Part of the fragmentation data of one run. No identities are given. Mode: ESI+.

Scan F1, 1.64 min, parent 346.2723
* 98.9853 = 51
* 174.9913 = 29
* 176.9926 = 24
* 194.0243 = 9
* 242.0249 = 8
* 250.9988 = 12
* 253.0003 = 28
* 302.0337 = 18
* 329.0056 = 100
* 346.2746 = 54

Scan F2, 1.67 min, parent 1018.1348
* 104.1084 = 4
* 184.0735 = 31
* 478.3350 = 12
* 496.3398 = 85
* 504.3403 = 7
* 510.3580 = 5
* 518.3260 = 6
* 522.3527 = 91
* 625.4509 = 6
* 1018.1456 = 100

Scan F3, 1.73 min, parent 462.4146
* 100.1138 = 19
* 223.0510 = 9
* 271.2047 = 6
* 282.1846 = 8
* 335.1765 = 6
* 343.2039 = 9
* 402.1563 = 9
* 445.1118 = 7
* 445.1973 = 40
* 462.4161 = 100

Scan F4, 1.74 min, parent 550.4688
* 119.0862 = 51
* 133.0659 = 10
* 135.0785 = 8
* 184.0748 = 50
* 237.1643 = 27
* 309.1290 = 13
* 399.2161 = 9
* 413.1996 = 10
* 533.2924 = 100
* 550.4692 = 63

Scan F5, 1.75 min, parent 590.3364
* 100.1130 = 5
* 165.0297 = 4
* 183.0414 = 10
* 229.0032 = 33
* 379.1033 = 6
* 417.1590 = 3
* 435.1699 = 100
* 491.2320 = 49
* 530.1337 = 3
* 590.3392 = 59

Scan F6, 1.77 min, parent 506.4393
* 55.0601 = 3
* 100.1124 = 26
* 104.1063 = 3
* 291.2644 = 3
* 402.2245 = 7
* 433.1516 = 2
* 489.2223 = 4
* 506.4447 = 100

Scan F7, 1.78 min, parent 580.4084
* 104.1090 = 2
* 184.0739 = 12
* 504.3483 = 6
* 522.3571 = 100
* 550.1622 = 1
* 580.4094 = 13

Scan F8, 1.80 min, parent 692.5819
* 100.1140 = 14
* 104.1073 = 3
* 184.0747 = 3
* 522.3557 = 2
* 552.3204 = 32
* 560.3030 = 4
* 603.1612 = 2
* 632.4315 = 4
* 674.4402 = 3
* 692.5821 = 100

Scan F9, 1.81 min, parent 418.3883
* 83.0863 = 1
* 88.0751 = 5
* 88.1096 = 1
* 100.1135 = 57
* 151.0987 = 3
* 159.0797 = 3
* 345.2118 = 9
* 358.1646 = 1
* 358.1758 = 4
* 418.3855 = 100

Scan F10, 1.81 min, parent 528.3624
* 104.1091 = 4
* 339.2869 = 2
* 345.2959 = 2
* 425.2614 = 9
* 425.2827 = 2
* 469.2914 = 52
* 487.2004 = 14
* 498.7777 = 3
* 522.3536 = 2
* 528.3638 = 100

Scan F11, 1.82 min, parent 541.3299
* 104.1075 = 11
* 219.1735 = 17
* 457.2048 = 7
* 482.3570 = 7
* 483.3645 = 5
* 506.4398 = 5
* 511.8011 = 7
* 523.4322 = 8
* 524.4185 = 5
* 541.3333 = 100

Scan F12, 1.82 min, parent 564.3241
* 100.1134 = 11
* 220.1205 = 9
* 223.1499 = 6
* 235.1481 = 46
* 313.1357 = 11
* 331.1450 = 28
* 340.2606 = 6
* 465.2203 = 23
* 547.2661 = 7
* 564.3272 = 100

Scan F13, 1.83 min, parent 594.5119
* 100.1134 = 23
* 104.1078 = 12
* 184.0732 = 48
* 370.1914 = 10
* 477.4001 = 8
* 478.2628 = 11
* 534.2889 = 13
* 535.2838 = 100
* 559.4695 = 14
* 594.5123 = 78

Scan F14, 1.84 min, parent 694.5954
* 100.1135 = 8
* 184.0782 = 4
* 554.3266 = 3
* 559.4674 = 5
* 577.4778 = 14
* 577.4953 = 5
* 579.5376 = 50
* 634.4514 = 11
* 636.3834 = 17
* 694.5932 = 100

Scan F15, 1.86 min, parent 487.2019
* 219.0556 = 21
* 353.1186 = 7
* 353.1356 = 11
* 487.2013 = 100

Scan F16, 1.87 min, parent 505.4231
* 86.0941 = 1
* 104.1086 = 8
* 105.1114 = 2
* 385.2216 = 4
* 401.2403 = 22
* 445.2610 = 25
* 445.2891 = 4
* 446.2766 = 100
* 487.4039 = 7
* 505.4196 = 22

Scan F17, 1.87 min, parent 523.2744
* 59.0627 = 5
* 86.0952 = 5
* 104.1089 = 27
* 184.0740 = 100
* 185.0771 = 27
* 340.2988 = 15
* 504.3350 = 14
* 505.3479 = 51
* 521.7309 = 5
* 523.2755 = 45

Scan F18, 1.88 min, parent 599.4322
* 104.1084 = 1
* 184.0712 = 1
* 319.1956 = 100
* 364.1848 = 2
* 470.2245 = 2
* 492.3552 = 2
* 510.3486 = 2
* 512.3537 = 2
* 526.3091 = 2
* 599.4355 = 69

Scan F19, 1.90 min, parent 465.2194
* 165.0293 = 13
* 195.0404 = 14
* 205.1054 = 14
* 213.0568 = 20
* 220.1254 = 49
* 235.1472 = 85
* 237.1686 = 23
* 259.0140 = 53
* 331.1434 = 100
* 465.2182 = 34

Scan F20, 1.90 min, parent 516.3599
* 100.1130 = 5
* 101.1153 = 4
* 104.1073 = 9
* 161.0189 = 4
* 327.2894 = 18
* 331.1281 = 7
* 401.0829 = 11
* 413.2650 = 10
* 457.2912 = 100
* 499.2691 = 4

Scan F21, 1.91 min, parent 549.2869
* 59.0634 = 15
* 104.1058 = 7
* 119.0840 = 6
* 184.0727 = 16
* 185.0818 = 7
* 437.1914 = 12
* 490.2471 = 10
* 531.3762 = 12
* 532.2855 = 12
* 549.2900 = 100

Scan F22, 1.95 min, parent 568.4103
* 104.1072 = 3
* 184.0735 = 13
* 492.3451 = 7
* 510.3560 = 100
* 568.4087 = 12

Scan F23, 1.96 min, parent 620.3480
* 100.1142 = 4
* 184.0736 = 4
* 213.0508 = 14
* 259.0133 = 23
* 465.1799 = 100
* 504.2759 = 5
* 521.2443 = 15
* 533.2800 = 3
* 564.2802 = 4
* 620.3469 = 93

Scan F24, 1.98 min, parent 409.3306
* 83.0864 = 49
* 151.0741 = 100
* 163.0802 = 69
* 165.0970 = 17
* 251.1722 = 86
* 335.2511 = 25
* 391.3258 = 27

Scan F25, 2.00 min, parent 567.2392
* 59.0636 = 15
* 259.0054 = 9
* 465.1915 = 3
* 508.3592 = 3
* 523.1740 = 9
* 567.2356 = 100

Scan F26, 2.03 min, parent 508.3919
* 104.1080 = 57
* 184.0741 = 33
* 322.0337 = 13
* 323.0311 = 16
* 377.0897 = 15
* 378.0971 = 37
* 379.0981 = 75
* 434.1592 = 26
* 435.1624 = 76
* 491.2213 = 100

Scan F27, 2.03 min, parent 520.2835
* 100.1119 = 5
* 184.0730 = 4
* 227.0517 = 3
* 257.0546 = 6
* 283.1199 = 3
* 313.1209 = 17
* 369.1907 = 4
* 447.1941 = 41
* 503.2570 = 100
* 520.2845 = 26

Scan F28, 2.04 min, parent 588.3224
* 83.0864 = 2
* 100.1136 = 20
* 244.9991 = 1
* 321.0310 = 1
* 377.0926 = 4
* 433.1545 = 33
* 489.2152 = 1
* 532.2600 = 2
* 586.4388 = 1
* 588.3231 = 100

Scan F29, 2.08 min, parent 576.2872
* 88.0771 = 12
* 88.1136 = 33
* 119.0863 = 42
* 133.0659 = 8
* 263.1281 = 17
* 377.0942 = 7
* 397.2026 = 17
* 411.1859 = 7
* 433.1570 = 26
* 531.2744 = 100

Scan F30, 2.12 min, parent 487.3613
* 149.0398 = 2
* 151.0524 = 5
* 197.0146 = 2
* 217.1005 = 13
* 235.1105 = 27
* 281.0692 = 25
* 427.2225 = 2
* 431.1621 = 2
* 431.1919 = 1
* 487.3588 = 100

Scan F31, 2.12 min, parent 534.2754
* 147.0215 = 2
* 245.0000 = 5
* 279.1198 = 3
* 321.0298 = 5
* 335.1813 = 3
* 377.0927 = 21
* 433.1526 = 100
* 478.2233 = 4
* 489.2197 = 6
* 534.2758 = 50

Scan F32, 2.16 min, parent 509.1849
* 147.1141 = 4
* 159.0799 = 3
* 223.0555 = 5
* 271.2011 = 3
* 321.0215 = 3
* 321.0375 = 4
* 453.1195 = 5
* 492.2260 = 3
* 492.2432 = 5
* 509.1912 = 100

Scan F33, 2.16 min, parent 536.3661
* 104.1135 = 8
* 184.0732 = 29
* 281.0613 = 5
* 378.1015 = 5
* 434.1509 = 14
* 435.1584 = 21
* 483.3798 = 7
* 503.1027 = 6
* 518.3601 = 8
* 536.3705 = 100

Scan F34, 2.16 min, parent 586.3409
* 97.0768 = 4
* 217.1035 = 5
* 235.1083 = 24
* 281.0523 = 3
* 281.0670 = 22
* 317.2711 = 7
* 487.2399 = 100
* 551.4602 = 6
* 569.4913 = 6
* 586.3423 = 71

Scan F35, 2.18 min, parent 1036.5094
* 263.1387 = 5
* 307.1172 = 10
* 397.1938 = 8
* 397.2127 = 4
* 531.2738 = 100
* 547.2725 = 6
* 547.3570 = 5
* 548.2971 = 34
* 562.3275 = 4
* 1036.5094 = 42

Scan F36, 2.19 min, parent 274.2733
* 59.0629 = 11
* 100.1110 = 4
* 173.1317 = 9
* 274.2725 = 100

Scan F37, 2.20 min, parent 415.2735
* 119.0878 = 4
* 295.1230 = 2
* 295.1952 = 100
* 355.2179 = 22
* 355.2534 = 5

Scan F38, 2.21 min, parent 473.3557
* 59.0642 = 8
* 295.1918 = 13
* 353.1529 = 10
* 353.2455 = 4
* 413.2736 = 11
* 473.3592 = 100

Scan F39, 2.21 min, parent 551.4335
* 119.0855 = 12
* 120.0893 = 7
* 133.0678 = 3
* 135.0798 = 3
* 184.0790 = 3
* 238.1678 = 8
* 295.1965 = 100
* 533.2504 = 6
* 534.2917 = 49
* 551.4328 = 52

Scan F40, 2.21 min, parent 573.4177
* 289.1476 = 1
* 317.1755 = 2
* 317.1913 = 2
* 453.1854 = 43
* 457.1530 = 1
* 459.3365 = 1
* 513.3253 = 15
* 541.3951 = 5
* 555.4482 = 2
* 573.4218 = 100

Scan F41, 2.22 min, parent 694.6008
* 100.1133 = 14
* 184.0776 = 1
* 573.4145 = 2
* 574.4216 = 13
* 577.4868 = 5
* 579.5312 = 14
* 607.3745 = 1
* 634.4416 = 15
* 635.3316 = 1
* 694.5961 = 100

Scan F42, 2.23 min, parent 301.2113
* 180.9804 = 25
* 188.9963 = 2
* 255.1048 = 14
* 301.2141 = 100

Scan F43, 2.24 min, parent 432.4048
* 83.0878 = 5
* 100.1138 = 51
* 107.0818 = 3
* 119.0858 = 22
* 135.0798 = 10
* 281.1439 = 3
* 295.1163 = 3
* 397.3133 = 4
* 415.2108 = 55
* 432.4074 = 100

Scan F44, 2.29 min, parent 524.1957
* 86.0978 = 4
* 104.1074 = 19
* 125.0000 = 6
* 184.0733 = 100
* 198.0881 = 2
* 258.1104 = 3
* 341.3062 = 6
* 447.2851 = 2
* 506.3609 = 50

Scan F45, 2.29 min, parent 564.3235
* 100.1124 = 4
* 205.0951 = 3
* 220.1246 = 10
* 223.1514 = 10
* 235.1469 = 38
* 237.1641 = 9
* 331.1459 = 47
* 465.2126 = 14
* 529.4289 = 4
* 564.3303 = 100

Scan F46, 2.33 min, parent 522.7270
* 100.1143 = 7
* 104.1079 = 16
* 184.0727 = 100
* 423.3507 = 9
* 468.3905 = 7
* 469.3981 = 12
* 487.4094 = 13
* 504.3485 = 36
* 504.4107 = 11
* 505.4186 = 22

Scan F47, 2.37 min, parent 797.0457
* 104.1063 = 3
* 184.0743 = 5
* 487.2790 = 18
* 506.3629 = 7
* 524.3729 = 75
* 524.4334 = 1
* 546.3577 = 100
* 797.0391 = 38

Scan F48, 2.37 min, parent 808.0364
* 104.1052 = 2
* 341.3055 = 3
* 487.2799 = 22
* 546.3538 = 100
* 808.0418 = 27

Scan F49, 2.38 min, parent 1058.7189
* 184.0732 = 1
* 506.3528 = 1
* 524.3724 = 12
* 525.3728 = 2
* 526.3680 = 1
* 546.3499 = 7
* 562.3325 = 1
* 797.0393 = 1
* 1047.7404 = 39
* 1058.7229 = 100

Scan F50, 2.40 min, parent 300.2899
* 244.0660 = 5
* 283.1870 = 19
* 300.2886 = 100

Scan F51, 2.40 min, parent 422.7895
* 112.9965 = 6
* 162.9509 = 17
* 184.0752 = 7
* 192.9568 = 15
* 321.2091 = 100
* 323.2223 = 30
* 323.2439 = 5
* 341.2352 = 5
* 362.2444 = 16
* 422.7914 = 93

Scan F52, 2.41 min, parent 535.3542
* 104.1093 = 12
* 341.3069 = 11
* 475.3157 = 11
* 487.2684 = 36
* 490.3072 = 29
* 494.1709 = 11
* 506.3616 = 25
* 524.3533 = 15
* 524.3643 = 33
* 535.3611 = 100

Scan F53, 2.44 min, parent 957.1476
* 104.1088 = 11
* 127.1159 = 2
* 487.2862 = 7
* 546.3522 = 65
* 547.3640 = 6
* 616.1833 = 6
* 617.1760 = 4
* 816.0304 = 15
* 957.1428 = 100

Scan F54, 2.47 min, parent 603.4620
* 100.1125 = 12
* 101.1057 = 2
* 101.1148 = 6
* 321.2118 = 100
* 323.2830 = 2
* 378.0968 = 3
* 433.1583 = 13
* 434.1584 = 21
* 542.2115 = 3
* 603.4681 = 65

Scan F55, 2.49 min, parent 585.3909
* 133.0948 = 4
* 163.1118 = 3
* 205.1534 = 2
* 219.1764 = 73
* 220.1786 = 84
* 221.1830 = 42
* 371.2248 = 5
* 456.2418 = 1
* 568.3747 = 4
* 585.3871 = 100

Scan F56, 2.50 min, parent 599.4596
* 133.0672 = 2
* 179.1114 = 3
* 219.1762 = 6
* 479.2081 = 3
* 526.1817 = 6
* 531.2770 = 3
* 539.3346 = 2
* 581.4373 = 12
* 582.2306 = 7
* 599.4652 = 100

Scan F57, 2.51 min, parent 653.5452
* 59.0630 = 7
* 88.0771 = 8
* 184.0764 = 7
* 371.2373 = 8
* 525.1850 = 14
* 580.2366 = 10
* 581.2449 = 36
* 636.3054 = 8
* 637.3043 = 100
* 653.5547 = 69

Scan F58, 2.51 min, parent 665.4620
* 83.0882 = 2
* 100.1134 = 29
* 184.0728 = 2
* 447.1588 = 2
* 525.1868 = 6
* 581.2325 = 6
* 581.2509 = 5
* 637.3091 = 16
* 638.3096 = 4
* 665.4703 = 100

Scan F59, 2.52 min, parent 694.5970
* 100.1138 = 14
* 184.0754 = 3
* 297.2421 = 2
* 577.4931 = 2
* 579.5400 = 29
* 634.3061 = 1
* 634.4500 = 8
* 637.3080 = 4
* 677.4113 = 2
* 694.6013 = 100

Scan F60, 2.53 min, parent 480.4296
* 87.0446 = 4
* 133.0836 = 1
* 207.0299 = 3
* 239.1542 = 20
* 381.2170 = 3
* 427.3639 = 9
* 445.3654 = 6
* 445.3833 = 6
* 480.4252 = 100

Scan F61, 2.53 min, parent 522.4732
* 88.0748 = 15
* 104.1111 = 37
* 184.0716 = 100
* 322.0303 = 29
* 379.0994 = 47
* 435.1736 = 34
* 487.4146 = 36
* 504.3468 = 55
* 505.2210 = 27
* 522.4796 = 28

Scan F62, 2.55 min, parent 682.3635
* 337.0270 = 1
* 469.1162 = 1
* 525.1764 = 3
* 581.2462 = 11
* 637.3051 = 21
* 680.1902 = 1
* 682.3636 = 100

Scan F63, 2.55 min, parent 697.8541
* 100.1116 = 5
* 337.0239 = 3
* 393.0862 = 3
* 525.1834 = 12
* 581.2449 = 34
* 637.3080 = 100
* 638.3101 = 17
* 659.2849 = 46
* 660.2778 = 3
* 697.8482 = 5

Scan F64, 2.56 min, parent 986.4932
* 525.1769 = 14
* 525.1979 = 11
* 581.2325 = 30
* 581.2654 = 10
* 637.3063 = 96
* 654.3280 = 19
* 659.2776 = 20
* 660.2975 = 27
* 682.3600 = 100
* 986.4886 = 17

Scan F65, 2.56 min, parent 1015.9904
* 100.1137 = 4
* 581.2397 = 9
* 637.3076 = 10
* 639.3052 = 5
* 639.3182 = 4
* 640.3113 = 5
* 655.3689 = 4
* 659.2910 = 100
* 736.4090 = 74
* 737.4219 = 4

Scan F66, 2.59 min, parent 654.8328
* 337.0239 = 5
* 393.0866 = 5
* 469.1174 = 3
* 525.1817 = 17
* 526.1873 = 1
* 581.2444 = 54
* 582.2469 = 7
* 637.3071 = 100
* 638.3119 = 21

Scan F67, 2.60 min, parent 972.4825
* 525.1833 = 2
* 581.2440 = 14
* 637.3079 = 100
* 638.3144 = 3
* 654.3341 = 25
* 655.3398 = 1
* 972.4836 = 17

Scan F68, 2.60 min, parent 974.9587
* 581.2419 = 16
* 637.3068 = 100
* 638.3105 = 12
* 639.3178 = 10
* 640.3170 = 5
* 654.3303 = 16
* 655.3389 = 5
* 659.2877 = 76
* 966.4506 = 5
* 974.9579 = 67

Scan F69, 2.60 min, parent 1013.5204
* 100.1130 = 3
* 525.1697 = 3
* 581.2436 = 16
* 637.3073 = 100
* 638.3033 = 4
* 654.3317 = 19
* 736.4116 = 92
* 737.4189 = 4
* 974.9343 = 7
* 1013.5225 = 28

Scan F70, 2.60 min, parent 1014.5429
* 581.2437 = 13
* 637.3026 = 100
* 638.3078 = 70
* 639.3093 = 21
* 654.3351 = 22
* 655.3382 = 18
* 656.3387 = 5
* 736.4084 = 68
* 737.4149 = 66
* 738.4215 = 25

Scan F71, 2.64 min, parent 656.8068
* 525.1839 = 4
* 527.1885 = 8
* 581.2443 = 10
* 582.2475 = 8
* 583.2495 = 37
* 637.3074 = 27
* 639.3132 = 100
* 640.3201 = 5
* 654.3319 = 4
* 656.8131 = 7

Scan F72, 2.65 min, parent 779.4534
* 119.0834 = 2
* 143.1184 = 4
* 143.1550 = 100
* 659.2988 = 9
* 719.2874 = 6
* 719.3113 = 9
* 738.2372 = 2
* 738.2786 = 3
* 762.3703 = 6
* 779.4543 = 27

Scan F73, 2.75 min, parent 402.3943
* 83.0885 = 12
* 100.1136 = 100
* 100.1363 = 4
* 133.0613 = 1
* 385.3401 = 10
* 402.3990 = 60

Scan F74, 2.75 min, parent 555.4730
* 59.0637 = 21
* 84.0868 = 5
* 100.1146 = 8
* 100.1243 = 3
* 101.1077 = 6
* 319.1916 = 2
* 495.3484 = 12
* 555.4773 = 100

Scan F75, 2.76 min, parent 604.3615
* 74.0979 = 20
* 119.0852 = 3
* 323.2808 = 9
* 531.2498 = 6
* 604.3612 = 100

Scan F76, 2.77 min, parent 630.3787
* 83.0879 = 2
* 100.1134 = 24
* 119.0862 = 19
* 133.0654 = 4
* 263.1275 = 7
* 307.1194 = 3
* 397.2015 = 11
* 411.1838 = 5
* 531.2758 = 77
* 630.3807 = 100

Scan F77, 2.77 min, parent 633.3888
* 100.1127 = 7
* 119.0834 = 9
* 498.1410 = 7
* 533.2882 = 8
* 534.2781 = 22
* 534.3052 = 10
* 571.1919 = 9
* 615.1828 = 15
* 616.1697 = 28
* 633.3907 = 100

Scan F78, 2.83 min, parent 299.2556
* 95.0907 = 7
* 96.9484 = 9
* 96.9560 = 9
* 130.9400 = 81
* 153.0201 = 5
* 180.9754 = 7
* 187.0008 = 100
* 243.0645 = 44
* 263.2407 = 7
* 299.2517 = 7

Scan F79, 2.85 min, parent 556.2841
* 159.0799 = 22
* 223.0641 = 16
* 268.9977 = 16
* 283.0489 = 14
* 355.0729 = 20
* 357.0703 = 53
* 371.1052 = 35
* 372.1029 = 14
* 373.1007 = 75
* 539.2567 = 100

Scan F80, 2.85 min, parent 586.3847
* 119.0888 = 7
* 279.2285 = 6
* 375.0970 = 10
* 487.2830 = 17
* 525.2233 = 42
* 526.2353 = 12
* 526.2604 = 14
* 541.2728 = 16
* 551.4810 = 13
* 586.3913 = 100

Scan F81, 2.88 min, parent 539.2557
* 107.0499 = 4
* 131.0888 = 4
* 159.0820 = 36
* 175.0123 = 9
* 231.0755 = 9
* 253.1258 = 10
* 374.9214 = 3
* 483.2059 = 13
* 522.4159 = 9
* 539.2551 = 100

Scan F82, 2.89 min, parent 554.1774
* 207.0337 = 12
* 223.0638 = 27
* 266.9998 = 24
* 281.0514 = 27
* 297.0830 = 5
* 355.0697 = 69
* 371.1005 = 100
* 519.1306 = 4
* 537.1517 = 10
* 554.1761 = 23

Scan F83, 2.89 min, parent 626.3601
* 88.0769 = 6
* 88.1136 = 13
* 159.0805 = 3
* 175.0141 = 1
* 231.0838 = 1
* 337.0202 = 1
* 483.1908 = 2
* 539.2555 = 12
* 624.3362 = 2
* 626.3516 = 100

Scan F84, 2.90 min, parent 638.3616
* 83.0876 = 1
* 100.1132 = 20
* 101.1165 = 1
* 159.0815 = 3
* 231.0776 = 1
* 483.1970 = 3
* 526.1822 = 2
* 539.2539 = 13
* 582.2526 = 2
* 638.3603 = 100

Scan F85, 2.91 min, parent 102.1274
* 53.0067 = 1
* 57.0719 = 1
* 58.0685 = 7
* 60.0477 = 59
* 60.0840 = 16
* 72.0841 = 2
* 74.0973 = 6
* 84.0862 = 2
* 102.1299 = 100

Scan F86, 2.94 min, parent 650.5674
* 100.1128 = 22
* 184.0758 = 22
* 334.1623 = 7
* 352.1839 = 6
* 370.1896 = 71
* 499.0953 = 5
* 530.2871 = 6
* 590.4151 = 20
* 614.4221 = 6
* 650.5765 = 100

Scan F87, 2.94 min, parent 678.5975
* 100.1138 = 11
* 101.1162 = 5
* 125.0004 = 7
* 184.0732 = 100
* 618.1874 = 8
* 618.4293 = 4
* 618.4600 = 5
* 642.4681 = 4
* 642.4850 = 4
* 678.6071 = 52

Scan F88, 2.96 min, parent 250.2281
* 83.0639 = 4
* 100.1155 = 19
* 124.0862 = 56
* 166.1430 = 55
* 208.1794 = 100
* 250.2262 = 89

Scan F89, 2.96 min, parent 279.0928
* 98.9754 = 75
* 149.0208 = 24
* 158.9964 = 48
* 159.0295 = 41
* 173.0513 = 12
* 201.0467 = 29
* 219.0137 = 20
* 219.0510 = 16
* 219.0910 = 16
* 279.0923 = 100

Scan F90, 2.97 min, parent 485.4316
* 83.0884 = 8
* 100.1158 = 39
* 133.0647 = 2
* 334.2082 = 1
* 370.3509 = 4
* 467.4031 = 3
* 485.4299 = 100

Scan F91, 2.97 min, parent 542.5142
* 100.1136 = 63
* 461.4320 = 43
* 471.4114 = 100
* 482.3179 = 22
* 489.4251 = 29
* 489.4434 = 67
* 507.3425 = 11
* 507.4023 = 23
* 507.4338 = 18
* 525.4368 = 23

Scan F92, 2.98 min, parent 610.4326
* 141.0188 = 2
* 151.0751 = 33
* 175.0766 = 4
* 217.0838 = 3
* 417.3727 = 72
* 441.3711 = 3
* 482.3737 = 10
* 557.3859 = 20
* 593.4135 = 3
* 610.4258 = 100

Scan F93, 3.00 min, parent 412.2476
* 83.0861 = 1
* 100.1131 = 54
* 275.2588 = 12
* 275.2712 = 5
* 412.2483 = 100

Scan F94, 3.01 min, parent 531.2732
* 115.0554 = 2
* 119.0862 = 54
* 133.0646 = 9
* 135.0792 = 2
* 235.1503 = 2
* 263.1272 = 10
* 307.1176 = 8
* 397.2017 = 10
* 411.1801 = 11
* 531.2752 = 100

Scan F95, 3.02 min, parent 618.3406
* 88.0770 = 21
* 88.1129 = 21
* 119.0873 = 17
* 133.0646 = 4
* 263.1233 = 7
* 397.2085 = 6
* 411.1777 = 4
* 531.2772 = 100
* 559.1718 = 7
* 573.3199 = 4

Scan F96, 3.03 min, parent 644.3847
* 100.1135 = 10
* 229.0033 = 12
* 379.1025 = 5
* 397.2056 = 5
* 435.1698 = 61
* 545.1217 = 4
* 545.2665 = 17
* 545.2887 = 20
* 545.3244 = 6
* 644.3896 = 100

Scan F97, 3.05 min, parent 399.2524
* 57.0773 = 11
* 84.0828 = 5
* 100.1079 = 5
* 180.9867 = 5
* 199.0713 = 31
* 256.9642 = 36
* 299.1622 = 30
* 338.9696 = 79
* 339.0003 = 19
* 399.2490 = 100

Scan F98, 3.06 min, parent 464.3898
* 100.1136 = 19
* 265.1605 = 19
* 341.0049 = 14
* 341.0164 = 7
* 357.0622 = 7
* 381.1985 = 14
* 404.2632 = 14
* 405.2457 = 18
* 431.0813 = 12
* 464.3909 = 100

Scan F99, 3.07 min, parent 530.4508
* 100.1134 = 58
* 351.1920 = 41
* 424.2411 = 45
* 445.3261 = 37
* 445.3618 = 37
* 468.2398 = 94
* 470.2954 = 85
* 471.2819 = 66
* 513.2542 = 62
* 530.4573 = 100

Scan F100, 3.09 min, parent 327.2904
* 98.9838 = 36
* 100.1125 = 6
* 152.0662 = 6
* 153.0730 = 8
* 174.9926 = 26
* 175.0155 = 5
* 215.0240 = 13
* 233.0443 = 6
* 250.9963 = 25
* 327.2906 = 100

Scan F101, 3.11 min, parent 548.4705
* 119.0855 = 24
* 133.0643 = 8
* 263.1274 = 9
* 279.2213 = 5
* 307.1238 = 8
* 397.2023 = 11
* 411.1889 = 5
* 531.2737 = 100
* 531.4387 = 13
* 548.4702 = 13

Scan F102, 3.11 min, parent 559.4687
* 59.0632 = 3
* 447.3496 = 12
* 499.2331 = 3
* 559.4651 = 100

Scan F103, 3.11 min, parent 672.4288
* 100.1111 = 29
* 119.0844 = 25
* 161.1275 = 32
* 397.2083 = 54
* 518.9861 = 53
* 547.0167 = 36
* 547.0332 = 27
* 573.3254 = 100
* 577.0549 = 28
* 636.4758 = 20

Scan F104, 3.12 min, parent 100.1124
* 53.0423 = 4
* 55.0575 = 100
* 83.0878 = 68
* 100.1144 = 61

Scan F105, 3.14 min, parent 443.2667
* 98.9842 = 3
* 309.2102 = 35
* 323.2263 = 100
* 383.2392 = 9
* 383.2490 = 14
* 383.2757 = 28
* 443.2669 = 73

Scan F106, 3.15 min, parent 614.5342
* 245.2243 = 18
* 263.2371 = 29
* 281.2496 = 100
* 299.2620 = 24
* 317.2688 = 97
* 561.4888 = 38
* 579.4868 = 38
* 579.5073 = 59
* 597.5051 = 74
* 614.5314 = 23

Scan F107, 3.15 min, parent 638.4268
* 59.0642 = 12
* 337.0157 = 2
* 553.2536 = 6
* 581.2442 = 3
* 582.2291 = 4
* 582.2570 = 5
* 593.3619 = 9
* 621.3110 = 19
* 638.4263 = 100

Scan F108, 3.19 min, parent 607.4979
* 165.0900 = 3
* 235.1485 = 4
* 323.2238 = 97
* 331.1324 = 1
* 331.1543 = 3
* 367.2900 = 6
* 431.3926 = 18
* 547.2504 = 4
* 607.4985 = 100

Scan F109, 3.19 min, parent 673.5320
* 100.1111 = 4
* 329.2438 = 100
* 367.2834 = 19
* 389.2639 = 14
* 574.3845 = 7
* 574.4091 = 9
* 613.4082 = 8
* 613.4896 = 5
* 613.5170 = 13
* 637.4263 = 3

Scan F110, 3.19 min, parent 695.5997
* 59.0623 = 4
* 100.1130 = 2
* 184.0726 = 3
* 350.3069 = 3
* 351.3095 = 100
* 580.5371 = 13
* 635.4307 = 4
* 635.4574 = 6
* 635.4800 = 6
* 695.5910 = 10

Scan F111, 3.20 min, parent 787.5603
* 184.0701 = 9
* 309.2104 = 18
* 383.2447 = 5
* 443.2628 = 100
* 503.1991 = 8
* 653.4783 = 8
* 667.5256 = 8
* 727.3635 = 7
* 727.5474 = 25
* 787.5717 = 63

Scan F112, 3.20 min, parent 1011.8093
* 309.2097 = 3
* 383.2497 = 5
* 415.2738 = 3
* 653.5087 = 3
* 667.5188 = 100
* 727.5392 = 7
* 951.6249 = 7
* 951.7433 = 2
* 951.7807 = 8
* 1011.8127 = 93

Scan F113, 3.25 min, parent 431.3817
* 57.0740 = 13
* 101.1196 = 14
* 129.0108 = 17
* 147.1169 = 38
* 161.0354 = 100
* 225.0615 = 17
* 228.1902 = 15
* 243.0165 = 22
* 279.1169 = 16
* 319.0499 = 14

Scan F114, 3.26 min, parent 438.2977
* 113.0018 = 15
* 169.0257 = 72
* 421.2719 = 100
* 438.2957 = 19

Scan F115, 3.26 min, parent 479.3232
* 59.0633 = 100
* 88.0784 = 66
* 88.1178 = 83
* 461.1981 = 20

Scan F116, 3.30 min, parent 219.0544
* 98.9757 = 100
* 159.0299 = 17

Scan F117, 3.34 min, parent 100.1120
* 53.0420 = 3
* 55.0580 = 100
* 83.0881 = 76
* 100.1151 = 67

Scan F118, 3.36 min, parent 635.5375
* 59.0624 = 28
* 163.1100 = 11
* 337.2053 = 8
* 355.2205 = 47
* 355.2334 = 12
* 536.3383 = 10
* 575.3972 = 32
* 618.1934 = 7
* 618.3187 = 15
* 635.5298 = 100

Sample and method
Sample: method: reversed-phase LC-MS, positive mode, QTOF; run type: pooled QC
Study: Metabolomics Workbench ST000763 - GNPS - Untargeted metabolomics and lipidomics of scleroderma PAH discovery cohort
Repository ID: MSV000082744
